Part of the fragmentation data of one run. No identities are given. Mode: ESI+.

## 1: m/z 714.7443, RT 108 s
[70.9638, 27] [93.0753, 36] [122.9246, 895] [190.9118, 383] [206.8860, 232] [242.9253, 53] [258.2169, 34] [258.8992, 650]
[274.8730, 999] [290.8464, 96] [326.8875, 60] [328.0089, 36] [342.8596, 40] [394.8752, 49] [410.8481, 96] [420.3852, 34]
[543.5963, 36]

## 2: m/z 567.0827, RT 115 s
[121.0286, 125] [208.0490, 78] [218.9766, 470] [236.9870, 217] [254.9974, 145] [260.9873, 84] [278.9979, 141] [295.0085, 168]
[298.0811, 51] [301.0193, 62] [311.0022, 49] [313.0176, 137] [320.9871, 62] [329.0140, 75] [331.0291, 139] [338.9977, 639]
[349.0397, 60] [357.0083, 999] [375.0190, 908] [379.1079, 48] [393.0289, 234] [411.0406, 52]

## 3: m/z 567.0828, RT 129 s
[109.0172, 57] [121.0288, 125] [218.9760, 438] [235.0090, 58] [236.9873, 123] [254.9972, 142] [260.9882, 89] [278.9969, 155]
[295.0077, 149] [313.0193, 128] [320.9878, 72] [329.0141, 80] [331.0288, 117] [338.9981, 637] [349.0019, 79] [357.0086, 999]
[375.0190, 968] [392.2366, 57] [393.0301, 205]

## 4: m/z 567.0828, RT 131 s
[121.0284, 113] [218.9762, 489] [236.9869, 211] [254.9969, 101] [260.9872, 93] [278.9984, 170] [283.0074, 44] [295.0072, 168]
[311.0028, 78] [313.0186, 113] [320.9871, 73] [326.9981, 57] [329.0144, 97] [331.0278, 116] [338.9975, 611] [345.0084, 67]
[349.0390, 91] [357.0083, 999] [375.0188, 873] [393.0310, 208] [411.0412, 57] [554.5874, 47]

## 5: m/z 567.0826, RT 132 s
[68.0410, 49] [87.0206, 50] [121.0285, 152] [193.8678, 59] [197.9665, 54] [218.9767, 503] [236.9865, 173] [260.9861, 83]
[278.9985, 130] [295.0080, 152] [313.0197, 59] [331.0299, 149] [338.9977, 533] [357.0086, 999] [375.0185, 782] [393.0306, 238]
[513.0511, 62] [531.0585, 79]

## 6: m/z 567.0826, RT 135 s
[121.0287, 113] [218.9761, 515] [236.9877, 195] [254.9977, 98] [260.9875, 86] [278.9984, 110] [295.0080, 164] [311.0015, 81]
[313.0182, 162] [320.9867, 119] [328.8472, 60] [329.0136, 74] [331.0290, 156] [338.9986, 582] [349.0415, 72] [357.0078, 999]
[375.0187, 829] [393.0287, 245] [554.5737, 62] [567.0852, 73]

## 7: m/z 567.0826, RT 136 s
[121.0284, 123] [218.9765, 469] [236.9870, 212] [242.9767, 46] [254.9976, 106] [260.9869, 94] [278.9978, 155] [295.0077, 167]
[311.0026, 66] [313.0182, 149] [320.9878, 49] [329.0127, 91] [331.0293, 143] [338.9976, 635] [345.0090, 50] [349.0402, 62]
[357.0082, 999] [375.0189, 841] [393.0291, 209] [411.0411, 55] [513.0503, 50] [531.0616, 52]

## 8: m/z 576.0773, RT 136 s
[55.9351, 85] [181.9659, 47] [183.9814, 76] [199.9762, 47] [227.9716, 190] [233.9602, 42] [251.9717, 69] [269.9816, 334]
[273.9924, 41] [285.9924, 118] [287.9921, 999] [292.0028, 77] [304.0026, 74] [306.0025, 54] [319.9969, 45] [322.0117, 74]
[338.0089, 49] [340.0229, 143] [347.9924, 64] [366.0029, 36] [384.0144, 54] [402.0246, 72]

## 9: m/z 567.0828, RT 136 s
[121.0284, 126] [218.9765, 460] [236.9870, 202] [242.9765, 41] [254.9975, 122] [260.9869, 111] [278.9977, 141] [295.0080, 157]
[311.0026, 66] [313.0182, 155] [320.9868, 73] [326.9977, 48] [329.0128, 91] [331.0287, 159] [338.9977, 660] [345.0077, 54]
[349.0383, 77] [357.0081, 999] [375.0187, 919] [393.0290, 225] [411.0386, 64] [513.0503, 54]

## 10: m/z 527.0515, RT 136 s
[142.9820, 265] [168.9614, 103] [185.0421, 99] [218.9768, 422] [220.9915, 316] [236.9865, 235] [238.9681, 83] [244.9919, 138]
[247.0078, 407] [254.9972, 128] [263.0023, 156] [272.9867, 203] [281.0135, 310] [290.9979, 169] [299.0244, 100] [309.0078, 234]
[327.0191, 999] [334.9855, 120] [347.0959, 193] [352.9982, 217] [365.1049, 848] [371.0073, 400]

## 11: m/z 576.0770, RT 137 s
[55.9351, 59] [181.9662, 43] [183.9819, 66] [209.9614, 29] [227.9716, 166] [233.9606, 32] [251.9713, 60] [269.9818, 367]
[285.9919, 110] [287.9925, 999] [292.0016, 74] [304.0012, 73] [306.0034, 53] [310.0128, 71] [319.9993, 44] [322.0129, 100]
[328.0237, 41] [338.0083, 76] [340.0243, 135] [347.9911, 42] [366.0040, 69] [384.0151, 47]

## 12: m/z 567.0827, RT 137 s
[121.0286, 109] [218.9764, 418] [236.9869, 189] [254.9971, 84] [260.9872, 90] [278.9975, 155] [295.0085, 149] [311.0024, 45]
[313.0175, 154] [320.9864, 74] [329.0116, 64] [331.0292, 154] [338.9977, 617] [345.0089, 51] [349.0388, 62] [357.0081, 979]
[375.0186, 999] [393.0293, 302] [411.0413, 63] [513.0475, 48] [531.0606, 53] [567.0829, 44]

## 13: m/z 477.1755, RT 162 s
[82.9468, 23] [96.0362, 22] [258.0645, 197] [262.1146, 30] [276.0753, 999] [276.1060, 54] [294.0859, 75] [299.0904, 32]
[347.1124, 107] [385.1651, 32] [388.1290, 52] [411.1462, 26] [429.1556, 26] [459.1630, 237] [477.1755, 910]

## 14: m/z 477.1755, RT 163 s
[218.0708, 29] [258.0641, 204] [276.0753, 999] [294.0865, 60] [329.1029, 29] [335.4174, 25] [347.1119, 118] [385.1608, 21]
[388.1274, 56] [411.1455, 39] [429.1522, 33] [459.1655, 233] [469.9404, 22] [477.1757, 916]

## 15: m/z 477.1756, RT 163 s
[218.0708, 40] [258.0647, 231] [276.0752, 999] [294.0865, 36] [299.0917, 22] [326.1304, 26] [329.1035, 39] [347.1115, 136]
[367.9585, 22] [388.1268, 41] [411.1450, 46] [429.1528, 31] [459.1649, 236] [466.7830, 29] [477.1756, 952]

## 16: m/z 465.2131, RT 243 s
[85.0271, 46] [127.0369, 21] [145.0473, 27] [303.0496, 999] [328.1288, 351] [465.2177, 176]

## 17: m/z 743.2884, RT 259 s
[52.0246, 60] [159.0419, 93] [287.0539, 100] [303.0493, 129] [581.2353, 256] [700.5240, 76] [743.2863, 999]

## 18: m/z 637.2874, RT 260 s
[138.0928, 20] [261.0868, 745] [285.0866, 21] [313.0820, 50] [331.0921, 726] [398.1708, 999] [442.1972, 36] [452.1809, 100]
[468.1761, 649] [482.1917, 110] [500.1915, 26] [589.2645, 34] [619.2749, 129] [637.2852, 101]

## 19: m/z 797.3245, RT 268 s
[85.0291, 71] [138.0910, 450] [220.0977, 70] [261.0866, 970] [299.8058, 58] [305.1125, 65] [331.0933, 320] [332.0522, 239]
[398.1707, 999] [452.1802, 180] [454.2002, 98] [468.1751, 322] [470.1916, 90] [472.2063, 66] [480.1757, 783] [489.1016, 156]
[560.9454, 62] [589.2622, 311] [617.2607, 893] [635.2681, 189] [642.2318, 182] [779.3118, 114]

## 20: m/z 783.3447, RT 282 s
[436.1860, 37] [454.1966, 999] [484.2081, 111] [573.2683, 46] [591.2805, 659] [621.2914, 250] [746.2728, 34]

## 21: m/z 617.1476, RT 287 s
[150.0914, 44] [261.0868, 124] [331.0994, 999] [398.1702, 26] [480.1761, 75] [617.1474, 235]

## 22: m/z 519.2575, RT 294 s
[85.0288, 12] [109.1015, 8] [135.1170, 7] [137.0594, 33] [163.0750, 8] [165.0918, 7] [185.0423, 39] [203.0526, 49]
[203.0695, 8] [285.1115, 7] [299.0616, 22] [303.2306, 14] [321.1823, 177] [321.2422, 15] [327.1237, 24] [339.1928, 144]
[339.2526, 52] [357.1321, 9] [357.2056, 11] [357.2625, 10] [448.1545, 9] [519.2548, 999]

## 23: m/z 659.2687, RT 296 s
[137.0595, 23] [160.0726, 22] [204.0624, 27] [362.1106, 37] [363.1194, 35] [418.1364, 23] [448.1461, 658] [449.1581, 35]
[450.1609, 121] [466.1942, 58] [490.1616, 108] [491.1652, 326] [492.1740, 999] [493.1790, 59] [496.2061, 32] [611.2526, 41]
[629.2578, 924] [659.2674, 949]

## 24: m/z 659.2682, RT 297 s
[137.0592, 25] [160.0730, 18] [163.0738, 18] [204.0632, 20] [362.1086, 31] [363.1192, 53] [418.1358, 20] [420.1526, 20]
[448.1466, 617] [449.1510, 87] [450.1582, 136] [466.1950, 33] [474.1614, 30] [490.1572, 92] [491.1668, 268] [492.1736, 783]
[493.1747, 84] [496.2086, 23] [611.2453, 37] [629.2576, 761] [641.2534, 18] [659.2664, 999]

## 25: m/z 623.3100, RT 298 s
[305.1126, 20] [410.2072, 28] [436.1842, 44] [454.1969, 227] [456.2108, 20] [575.2862, 196] [593.2966, 999] [623.3077, 138]

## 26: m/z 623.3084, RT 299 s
[138.0914, 28] [264.1638, 21] [287.0553, 29] [305.1139, 41] [387.7680, 21] [410.2090, 30] [411.8470, 25] [436.1815, 38]
[443.2367, 22] [454.1967, 234] [455.2001, 158] [456.2044, 200] [457.6916, 20] [461.2533, 44] [575.2855, 196] [588.6761, 20]
[593.2955, 999] [605.2576, 20] [623.3030, 191]

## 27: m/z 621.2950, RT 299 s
[315.0967, 21] [436.1865, 48] [454.1968, 999] [484.2097, 87] [573.2706, 45] [591.2806, 859]

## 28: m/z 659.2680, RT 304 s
[56.9194, 19] [71.9214, 21] [203.0785, 36] [372.9519, 29] [384.2833, 27] [420.1490, 42] [448.1471, 761] [449.1474, 27]
[450.1563, 56] [466.1938, 56] [490.1598, 105] [491.1653, 370] [492.1735, 730] [549.2102, 29] [611.2481, 45] [629.2581, 857]
[659.2667, 999]

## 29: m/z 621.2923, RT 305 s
[406.1748, 22] [408.1919, 35] [426.2042, 14] [452.1815, 273] [454.1959, 45] [482.1921, 113] [545.2739, 20] [591.2809, 703]
[621.2914, 999]

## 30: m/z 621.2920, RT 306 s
[408.1914, 38] [409.1927, 12] [410.1989, 19] [426.2049, 15] [452.1817, 243] [453.1850, 116] [454.1888, 222] [458.1923, 31]
[482.1917, 108] [483.1955, 80] [484.1988, 190] [545.2723, 16] [591.2802, 545] [621.2890, 999]

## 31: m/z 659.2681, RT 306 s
[362.1107, 36] [363.1187, 58] [418.1366, 24] [448.1473, 831] [466.1951, 27] [490.1578, 48] [491.1657, 455] [492.1737, 999]
[522.1851, 25] [629.2576, 344] [659.2681, 597]

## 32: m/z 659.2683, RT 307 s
[51.9803, 34] [101.0650, 46] [104.1254, 35] [137.0599, 40] [203.0781, 41] [251.7720, 46] [363.1202, 85] [420.1511, 266]
[448.1451, 586] [466.1938, 50] [490.1573, 157] [491.1665, 312] [492.1739, 752] [629.2576, 746] [659.2678, 999]

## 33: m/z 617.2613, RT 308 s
[98.9076, 22] [127.0383, 22] [150.0914, 121] [170.0605, 20] [192.1014, 30] [220.0955, 51] [261.0868, 999] [301.1176, 26]
[316.1207, 21] [331.0920, 190] [361.2435, 21] [398.1704, 341] [406.1738, 40] [434.1678, 76] [452.1820, 206] [468.1714, 51]
[480.1764, 594] [571.2486, 49] [589.2693, 97] [599.2427, 36] [617.2562, 769]

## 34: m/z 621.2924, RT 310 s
[406.1756, 20] [408.1918, 36] [452.1812, 313] [482.1918, 121] [545.2761, 23] [591.2808, 687] [621.2913, 999]

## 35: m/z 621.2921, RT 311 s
[406.1768, 16] [408.1902, 39] [452.1811, 252] [454.1889, 25] [482.1923, 110] [545.2750, 29] [591.2807, 624] [621.2912, 999]

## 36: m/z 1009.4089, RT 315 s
[177.0549, 124] [299.3291, 36] [406.1781, 106] [407.1818, 35] [408.1906, 97] [416.1575, 34] [427.0972, 38] [437.1866, 38]
[452.1816, 999] [482.1926, 496] [582.6403, 42] [589.2689, 155] [619.2712, 169] [646.8397, 40] [824.2998, 193] [842.1623, 52]
[842.3119, 423] [854.3132, 72] [872.3248, 418] [917.6833, 43] [979.3954, 243] [1009.4084, 676]

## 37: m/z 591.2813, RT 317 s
[67.0360, 50] [237.2601, 47] [286.1299, 50] [313.1187, 575] [314.1254, 110] [315.1329, 186] [331.1281, 281] [333.1447, 146]
[376.1396, 57] [381.1720, 50] [429.1887, 115] [452.1803, 373] [453.1864, 95] [454.1874, 262] [470.2322, 57] [496.1429, 51]
[573.2669, 121] [591.2779, 999]

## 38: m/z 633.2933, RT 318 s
[78.9065, 34] [98.8590, 36] [138.0914, 119] [281.8056, 48] [321.2230, 49] [466.1973, 999] [496.2074, 832] [603.2792, 253]
[633.2915, 799]

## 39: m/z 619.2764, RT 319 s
[156.9806, 17] [164.0703, 26] [261.0868, 147] [301.1166, 49] [313.0792, 56] [333.8105, 18] [382.2130, 173] [398.1703, 55]
[406.1738, 24] [408.1887, 29] [426.2020, 491] [434.1729, 82] [452.1816, 627] [456.2128, 457] [457.2187, 33] [482.1912, 344]
[566.1324, 20] [571.2550, 21] [580.3593, 21] [589.2671, 176] [619.2689, 999]

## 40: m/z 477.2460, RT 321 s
[113.0212, 6] [137.0598, 7] [177.0886, 26] [201.0368, 42] [257.0997, 9] [315.0861, 104] [339.1413, 173] [340.1491, 24]
[477.2458, 999]

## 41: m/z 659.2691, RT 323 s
[68.9802, 35] [86.0019, 37] [113.0449, 44] [186.0525, 278] [192.0993, 38] [327.0950, 205] [329.1095, 170] [392.4797, 50]
[448.1863, 119] [466.1939, 397] [478.1933, 82] [492.1732, 148] [496.2043, 999] [580.3116, 47] [659.2681, 474]

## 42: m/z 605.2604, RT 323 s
[58.9839, 46] [82.9300, 50] [82.9344, 58] [113.1340, 47] [257.1279, 172] [301.1173, 402] [302.1258, 133] [327.2521, 60]
[329.1134, 999] [424.1514, 75] [455.9495, 51] [577.2645, 107]

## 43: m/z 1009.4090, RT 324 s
[103.8514, 39] [140.0702, 41] [170.7926, 47] [177.0545, 56] [250.2222, 47] [406.1775, 83] [407.1866, 52] [408.1900, 120]
[436.1896, 46] [437.1902, 62] [452.1812, 999] [482.1928, 390] [589.2679, 110] [619.2720, 165] [726.4265, 47] [824.2999, 140]
[842.3128, 378] [854.3068, 55] [872.3220, 386] [979.3998, 130] [1009.4080, 449]

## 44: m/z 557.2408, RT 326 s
[394.1762, 118] [420.1550, 999]

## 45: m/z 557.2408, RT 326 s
[394.1771, 139] [420.1550, 999]

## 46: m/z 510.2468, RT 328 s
[111.0442, 30] [137.0597, 151] [203.1794, 39] [231.1742, 71] [249.1848, 125] [277.1797, 999] [295.1905, 151] [320.2215, 30]
[351.2163, 663] [369.2268, 330]

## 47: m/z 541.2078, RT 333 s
[137.0594, 255] [147.0440, 61] [149.0594, 43] [161.0595, 197] [162.0680, 70] [251.1070, 48] [253.0864, 71] [267.1024, 126]
[279.1029, 69] [281.0824, 98] [283.0956, 149] [285.1136, 145] [295.0966, 336] [297.1143, 125] [307.0990, 108] [309.1132, 95]
[313.1088, 110] [321.1145, 59] [325.1066, 999] [327.1232, 64] [425.1424, 47] [443.1925, 94]

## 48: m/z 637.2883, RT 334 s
[164.0704, 119] [186.7921, 73] [235.1085, 157] [261.0859, 103] [268.3170, 66] [277.1169, 81] [284.1917, 69] [305.1121, 949]
[380.1599, 93] [398.1714, 785] [422.1725, 145] [426.2024, 368] [432.1556, 67] [444.2144, 180] [450.1669, 265] [452.1832, 83]
[468.1761, 999] [470.1899, 93] [476.9867, 71] [589.2653, 126] [607.2705, 122] [619.2770, 160]

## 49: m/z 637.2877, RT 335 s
[164.0703, 92] [203.9906, 28] [250.8281, 30] [261.0845, 42] [263.1025, 114] [287.1024, 76] [305.1129, 999] [331.0906, 34]
[335.6975, 28] [380.1572, 31] [398.1688, 205] [424.1875, 28] [426.2027, 540] [444.2129, 235] [450.1678, 54] [452.1814, 96]
[456.2137, 29] [468.1763, 176] [470.1894, 39] [589.2646, 133] [607.2744, 51] [619.2670, 38]

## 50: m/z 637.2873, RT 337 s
[108.0325, 27] [164.0707, 94] [238.8746, 28] [261.0874, 35] [263.1022, 60] [287.1017, 46] [305.1129, 999] [398.1693, 109]
[408.1911, 53] [422.1726, 36] [426.2029, 386] [438.2044, 36] [444.2141, 193] [450.1670, 63] [452.1824, 86] [468.1756, 229]
[470.1876, 50] [471.3071, 28] [482.1905, 46] [589.2629, 120] [607.2734, 84] [619.2689, 43]

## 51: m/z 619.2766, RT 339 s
[260.7547, 48] [261.0868, 54] [329.1147, 72] [329.2480, 57] [382.2112, 86] [426.2034, 359] [428.2177, 285] [452.1793, 96]
[456.2119, 452] [482.1933, 117] [565.8915, 57] [589.2662, 218] [619.2703, 999]

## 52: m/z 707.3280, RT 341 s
[65.0655, 50] [104.1280, 55] [390.9955, 62] [397.6621, 61] [475.4135, 60] [482.2647, 917] [512.2758, 999] [541.3934, 62]
[677.3251, 112] [707.3243, 459]

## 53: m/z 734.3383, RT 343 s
[83.0685, 20] [137.0597, 999] [161.0591, 50] [163.0755, 21] [259.0964, 25] [265.0843, 32] [277.0852, 46] [285.1119, 179]
[297.1112, 86] [309.1115, 83] [313.8137, 21] [327.1231, 52] [401.1388, 27] [421.1640, 360] [433.1642, 353] [451.1721, 65]
[513.9608, 21] [516.5806, 22] [559.0668, 24] [560.2889, 23]

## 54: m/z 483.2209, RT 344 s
[58.8870, 20] [107.0864, 21] [162.9860, 25] [235.1670, 37] [289.0520, 43] [321.1653, 85] [335.6596, 41] [379.2090, 196]
[392.8009, 31] [439.2312, 196] [483.2169, 999]

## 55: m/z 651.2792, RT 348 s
[57.0421, 26] [115.0353, 30] [173.0710, 35] [245.0797, 39] [276.1321, 55] [281.7761, 45] [294.0856, 49] [300.1055, 34]
[325.1047, 999] [349.1622, 273] [616.0797, 33] [651.2778, 407]

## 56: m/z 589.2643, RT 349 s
[77.9249, 46] [127.1510, 53] [257.1282, 409] [259.8802, 68] [270.1071, 62] [301.1175, 294] [302.1261, 175] [322.6894, 58]
[329.1129, 235] [330.1205, 68] [335.6554, 169] [343.0984, 64] [406.0536, 67] [426.2005, 83] [472.3493, 59] [561.2698, 173]
[589.2612, 999]

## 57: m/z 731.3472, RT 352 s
[111.0701, 46] [569.2958, 87] [633.2733, 56] [731.3452, 999]

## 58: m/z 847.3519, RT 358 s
[82.9156, 41] [175.0368, 163] [177.8806, 43] [284.9834, 38] [300.3519, 35] [335.6785, 107] [346.3042, 45] [364.0151, 40]
[425.2085, 46] [570.1554, 41] [741.8725, 45] [746.3223, 48] [847.3496, 999]

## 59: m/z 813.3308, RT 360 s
[91.0805, 43] [175.0367, 69] [311.8778, 43] [335.6836, 78] [351.1046, 60] [547.1736, 106] [561.1918, 112] [651.2756, 417]
[746.2886, 81] [813.3285, 999]

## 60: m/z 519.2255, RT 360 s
[85.0290, 50] [137.0596, 245] [161.0595, 119] [163.0747, 38] [175.0752, 26] [187.0750, 33] [247.0756, 23] [251.1056, 35]
[265.0857, 57] [279.1013, 251] [291.1015, 37] [297.1117, 325] [299.0612, 35] [299.1274, 172] [309.1111, 87] [310.1196, 54]
[311.1275, 643] [321.1124, 23] [323.1275, 37] [329.1380, 113] [341.1380, 999] [359.1489, 133]

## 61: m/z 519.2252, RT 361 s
[85.0290, 52] [137.0597, 323] [161.0595, 139] [163.0755, 53] [175.0751, 47] [187.0751, 48] [265.0861, 46] [279.1017, 281]
[291.1011, 37] [297.1119, 330] [299.0617, 59] [299.1272, 175] [309.1116, 91] [310.1193, 62] [311.0919, 43] [311.1276, 669]
[323.1273, 56] [329.1375, 128] [335.1265, 34] [341.1382, 999] [347.1286, 66] [359.1487, 129]

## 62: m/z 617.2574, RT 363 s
[85.8996, 42] [158.1356, 50] [260.0326, 47] [335.6888, 88] [455.2025, 251] [522.6920, 56] [617.2554, 999]

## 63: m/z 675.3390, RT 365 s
[60.9318, 27] [73.9326, 27] [96.0272, 27] [167.0381, 37] [348.3236, 37] [397.8835, 32] [508.2440, 999] [538.2538, 640]
[617.2528, 41] [645.3268, 227] [675.3386, 602]

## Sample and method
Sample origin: Ginkgo biloba
Mass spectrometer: Orbitrap Fusion
This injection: material: leaf; setting: botanical garden, adult live plants
Project: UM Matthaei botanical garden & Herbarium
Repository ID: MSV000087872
